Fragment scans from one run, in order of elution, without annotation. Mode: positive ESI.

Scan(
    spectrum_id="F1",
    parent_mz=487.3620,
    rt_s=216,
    peakList={
    79.058: 13,
    80.056: 14,
    84.089: 11,
    119.090: 15,
    142.056: 12,
    144.081: 11,
    156.065: 9,
    170.115: 12,
    175.144: 9,
    181.015: 10,
    189.168: 8,
    264.124: 12,
    388.099: 9,
    487.362: 100
}
)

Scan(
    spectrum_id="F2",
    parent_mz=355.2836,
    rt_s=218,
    peakList={
    86.101: 23,
    107.094: 17,
    118.945: 9,
    123.085: 16,
    144.015: 17,
    184.080: 12,
    218.155: 15,
    230.137: 26,
    298.316: 10,
    307.124: 10,
    340.358: 10,
    353.187: 13,
    353.239: 15,
    355.285: 100
}
)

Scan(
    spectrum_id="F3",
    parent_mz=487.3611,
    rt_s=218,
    peakList={
    91.052: 22,
    94.076: 19,
    98.986: 14,
    119.090: 19,
    131.089: 14,
    133.107: 17,
    145.105: 15,
    155.016: 20,
    178.086: 22,
    184.078: 29,
    218.977: 16,
    234.974: 15,
    485.226: 17,
    487.363: 100
}
)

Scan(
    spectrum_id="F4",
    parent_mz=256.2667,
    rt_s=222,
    peakList={
    79.058: 3,
    83.090: 4,
    84.086: 3,
    85.065: 2,
    88.080: 21,
    89.087: 3,
    102.096: 8,
    116.111: 5,
    124.865: 2,
    144.142: 2,
    145.069: 2,
    161.083: 2,
    172.173: 2,
    256.267: 100
}
)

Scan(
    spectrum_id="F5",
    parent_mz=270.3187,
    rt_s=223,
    peakList={
    81.036: 9,
    85.105: 19,
    102.095: 10,
    139.083: 12,
    148.085: 11,
    183.100: 10,
    196.097: 10,
    270.320: 100
}
)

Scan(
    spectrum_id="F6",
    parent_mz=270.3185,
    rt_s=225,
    peakList={
    92.061: 11,
    105.072: 11,
    115.050: 18,
    125.008: 21,
    148.088: 12,
    209.151: 15,
    270.320: 100
}
)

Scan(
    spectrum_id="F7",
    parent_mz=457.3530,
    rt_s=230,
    peakList={
    84.084: 18,
    93.075: 9,
    95.087: 8,
    98.037: 12,
    119.088: 9,
    125.003: 13,
    172.957: 12,
    175.015: 18,
    197.077: 12,
    207.105: 9,
    283.977: 9,
    313.269: 13,
    340.305: 11,
    457.349: 100
}
)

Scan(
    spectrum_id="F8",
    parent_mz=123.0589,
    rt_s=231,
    peakList={
    80.052: 100,
    80.109: 3,
    96.046: 8,
    123.059: 77
}
)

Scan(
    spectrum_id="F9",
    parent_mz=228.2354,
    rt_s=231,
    peakList={
    84.084: 21,
    93.073: 7,
    110.075: 6,
    112.116: 9,
    118.968: 7,
    122.101: 7,
    122.968: 4,
    228.236: 100
}
)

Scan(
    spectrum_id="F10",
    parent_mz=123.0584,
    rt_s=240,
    peakList={
    78.037: 6,
    80.054: 33,
    81.059: 12,
    96.051: 19,
    105.045: 4,
    123.057: 100
}
)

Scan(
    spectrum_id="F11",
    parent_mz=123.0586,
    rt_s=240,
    peakList={
    80.053: 36,
    95.055: 9,
    96.046: 6,
    104.061: 7,
    106.028: 7,
    123.057: 100
}
)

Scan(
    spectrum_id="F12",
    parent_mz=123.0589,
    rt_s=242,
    peakList={
    80.053: 100,
    81.055: 3,
    84.045: 14,
    96.046: 16,
    123.058: 70
}
)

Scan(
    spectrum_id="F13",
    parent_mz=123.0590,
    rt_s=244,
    peakList={
    80.053: 25,
    96.051: 11,
    97.054: 12,
    98.989: 10,
    123.060: 100
}
)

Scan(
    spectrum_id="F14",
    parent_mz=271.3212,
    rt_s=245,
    peakList={
    82.888: 100,
    88.083: 48,
    107.063: 49,
    129.052: 52,
    153.006: 48,
    205.897: 37
}
)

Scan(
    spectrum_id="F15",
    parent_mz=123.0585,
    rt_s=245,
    peakList={
    78.038: 23,
    80.052: 30,
    83.064: 14,
    96.043: 3,
    121.043: 7,
    123.059: 100
}
)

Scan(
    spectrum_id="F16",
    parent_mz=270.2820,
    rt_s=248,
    peakList={
    75.028: 8,
    81.036: 9,
    93.068: 11,
    134.991: 10,
    200.208: 9,
    270.283: 100
}
)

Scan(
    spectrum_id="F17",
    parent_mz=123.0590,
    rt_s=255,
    peakList={
    78.042: 11,
    80.054: 36,
    83.061: 9,
    96.048: 16,
    123.058: 100
}
)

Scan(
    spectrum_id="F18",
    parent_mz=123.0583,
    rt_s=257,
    peakList={
    80.053: 100,
    93.058: 15,
    123.059: 100
}
)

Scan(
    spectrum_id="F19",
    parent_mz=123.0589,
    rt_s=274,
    peakList={
    78.042: 8,
    80.053: 77,
    83.068: 8,
    96.048: 7,
    106.069: 8,
    108.062: 11,
    123.059: 100
}
)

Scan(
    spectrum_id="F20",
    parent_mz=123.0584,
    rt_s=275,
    peakList={
    78.040: 12,
    79.057: 8,
    80.053: 100,
    81.050: 8,
    83.063: 11,
    95.054: 11,
    96.049: 57,
    106.034: 10,
    123.058: 99
}
)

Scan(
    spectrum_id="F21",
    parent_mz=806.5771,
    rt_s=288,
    peakList={
    86.100: 20,
    104.110: 2,
    125.003: 13,
    184.077: 100,
    185.080: 5
}
)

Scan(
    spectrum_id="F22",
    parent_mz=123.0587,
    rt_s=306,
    peakList={
    80.053: 100,
    82.068: 7,
    83.063: 26,
    96.043: 5,
    96.068: 14,
    110.968: 11,
    123.061: 75
}
)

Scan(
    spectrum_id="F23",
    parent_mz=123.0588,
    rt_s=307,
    peakList={
    78.040: 6,
    79.043: 9,
    80.053: 85,
    80.078: 12,
    80.932: 6,
    83.064: 8,
    96.049: 29,
    96.087: 9,
    105.043: 7,
    123.060: 100
}
)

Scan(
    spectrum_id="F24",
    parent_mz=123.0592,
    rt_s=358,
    peakList={
    79.058: 7,
    80.053: 68,
    83.063: 18,
    84.059: 7,
    96.051: 13,
    105.046: 9,
    123.059: 100
}
)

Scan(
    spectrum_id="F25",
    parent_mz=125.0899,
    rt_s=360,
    peakList={
    81.054: 36,
    83.061: 100,
    84.064: 65,
    100.949: 33,
    107.067: 34,
    125.088: 87
}
)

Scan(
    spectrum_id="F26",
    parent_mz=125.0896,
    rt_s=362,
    peakList={
    83.064: 29,
    84.057: 44,
    105.047: 24,
    125.093: 100
}
)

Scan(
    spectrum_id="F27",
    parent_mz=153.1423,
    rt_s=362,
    peakList={
    96.084: 17,
    124.102: 10,
    134.067: 11,
    136.084: 4,
    137.101: 14,
    153.141: 100
}
)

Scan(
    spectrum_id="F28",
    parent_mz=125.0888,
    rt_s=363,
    peakList={
    81.050: 18,
    83.064: 100,
    84.059: 39,
    106.910: 10,
    125.085: 66
}
)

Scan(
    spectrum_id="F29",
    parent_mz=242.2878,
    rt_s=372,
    peakList={
    103.057: 22,
    113.020: 5,
    121.091: 16,
    129.045: 15,
    133.088: 24,
    161.085: 13,
    170.078: 16,
    172.080: 12,
    175.086: 15,
    225.113: 8,
    242.286: 100
}
)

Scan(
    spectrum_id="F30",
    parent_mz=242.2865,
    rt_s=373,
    peakList={
    77.010: 60,
    95.005: 42,
    129.038: 53,
    129.056: 83,
    132.155: 60,
    145.083: 100,
    147.044: 68,
    154.159: 21,
    173.084: 62,
    202.133: 75,
    207.137: 40,
    223.189: 34
}
)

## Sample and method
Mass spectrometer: maXis
Study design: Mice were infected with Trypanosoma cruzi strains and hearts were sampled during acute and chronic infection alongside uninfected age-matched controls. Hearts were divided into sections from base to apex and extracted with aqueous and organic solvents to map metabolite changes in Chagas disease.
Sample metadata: run type: blank
Project: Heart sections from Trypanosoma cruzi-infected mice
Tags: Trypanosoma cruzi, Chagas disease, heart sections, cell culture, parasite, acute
